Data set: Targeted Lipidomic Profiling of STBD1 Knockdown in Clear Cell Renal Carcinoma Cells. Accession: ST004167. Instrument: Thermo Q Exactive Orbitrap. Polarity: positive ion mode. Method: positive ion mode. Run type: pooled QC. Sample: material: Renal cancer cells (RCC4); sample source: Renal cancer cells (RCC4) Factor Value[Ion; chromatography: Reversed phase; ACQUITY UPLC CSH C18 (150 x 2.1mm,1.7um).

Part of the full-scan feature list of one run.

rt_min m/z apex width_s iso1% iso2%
5.54 451.376 5.8e4 7 - -
5.54 355.070 5.2e4 8 - -
5.54 868.521 4.0e4 21 - -
5.54 318.301 3.7e4 30 - -
5.57 675.677 8.8e5 7 47 -
5.57 406.329 3.2e5 174 - -
5.57 488.395 2.9e5 7 32 -
5.57 327.253 2.3e5 8 25 -
5.57 679.436 1.8e5 7 48 -
5.57 321.315 1.7e5 7 - -
5.57 422.294 1.7e5 7 - -
5.57 226.951 1.4e5 190 - -
5.57 437.194 1.4e5 10 - -
5.57 340.321 1.0e5 8 - -
5.57 849.508 8.0e4 15 64 -
5.57 278.893 7.3e4 18 - -
5.57 311.258 6.1e4 11 21 -
5.57 564.403 4.5e4 8 51 -
5.57 621.311 4.3e4 10 - -
5.60 586.469 4.1e5 8 37 9
5.60 288.922 2.8e5 47 - -
5.60 800.580 1.3e5 8 45 -
5.60 282.279 9.6e4 13 22 -
5.60 701.418 7.3e4 7 - -
5.60 395.406 6.4e4 8 50 -
5.60 295.957 5.6e4 10 - -
5.60 424.897 5.5e4 168 - -
5.60 350.893 5.0e4 11 - -
5.60 502.410 4.9e4 10 28 -
5.60 475.299 4.9e4 7 - -
5.60 356.910 4.6e4 18 - -
5.60 266.173 4.2e4 11 - -
5.63 528.499 4.7e5 8 32 7
5.63 798.565 1.8e5 8 51 -
5.63 774.565 1.3e5 8 46 -
5.63 816.575 1.3e5 8 45 -
5.63 822.564 1.2e5 7 48 -
5.63 294.952 9.6e4 15 - -
5.63 384.347 9.1e4 16 27 -
5.63 796.548 8.6e4 8 53 -
